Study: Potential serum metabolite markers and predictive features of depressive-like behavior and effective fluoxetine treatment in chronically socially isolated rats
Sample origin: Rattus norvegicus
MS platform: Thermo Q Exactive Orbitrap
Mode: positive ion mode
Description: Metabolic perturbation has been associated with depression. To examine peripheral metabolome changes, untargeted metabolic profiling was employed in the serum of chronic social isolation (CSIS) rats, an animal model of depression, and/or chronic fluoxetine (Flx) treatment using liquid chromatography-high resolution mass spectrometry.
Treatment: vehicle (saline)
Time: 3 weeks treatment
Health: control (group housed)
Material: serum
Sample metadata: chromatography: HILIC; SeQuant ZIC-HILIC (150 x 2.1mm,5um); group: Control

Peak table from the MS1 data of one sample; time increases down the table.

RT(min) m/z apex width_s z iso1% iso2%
25.37 222.1484 2.1e4 123 - - -
25.59 83.0578 4.1e5 86 - - -
25.65 64.0159 6.8e5 26 - - -
25.65 83.0677 6.3e4 23 - - -
25.65 83.0405 3.1e4 50 - - -
25.70 238.0819 1.8e4 60 - - -
25.76 118.0860 9.2e5 33 - - -
25.76 127.0120 1.3e5 103 1 9 -
25.76 240.1056 7.3e4 189 - - -
25.81 115.0752 1.7e4 113 - - -
25.87 133.0631 2.4e4 30 - - -
25.93 67.0417 1.8e5 20 - - -
25.93 61.0286 1.2e5 37 - - -
25.93 96.0571 2.2e4 23 - - -
25.98 105.0423 7.3e5 13 - - -
25.98 188.1279 1.7e4 56 - - -
26.04 104.1068 1.6e6 17 - - -
26.04 84.0572 4.7e5 40 - - -
26.04 60.0558 2.4e5 47 - - -
26.04 72.0807 1.7e5 86 - - -
26.04 83.0679 6.3e4 20 - - -
26.04 239.0966 3.4e4 70 - - -
26.09 64.0159 7.1e5 53 - - -
26.09 88.0391 3.1e5 47 - - -
26.09 60.0446 2.6e5 43 - - -
26.09 103.0946 2.0e4 130 - - -
26.15 83.0661 5.5e4 17 - - -
26.26 100.0721 2.8e4 70 - - -
26.26 208.1329 1.7e4 116 - - -
26.31 88.0391 3.3e5 13 - - -
26.31 60.0558 2.4e5 13 - - -
26.31 83.0522 8.1e4 30 - - -
26.31 81.0422 5.4e4 57 - - -
26.31 96.0572 2.7e4 33 - - -
26.37 84.0572 5.0e5 20 - - -
26.37 138.9950 1.9e5 138 - - -
26.37 106.0524 4.2e4 109 - - -
26.37 133.0631 2.9e4 40 - - -
26.37 149.0707 1.6e4 176 - - -
26.43 105.0422 7.4e5 37 - - -
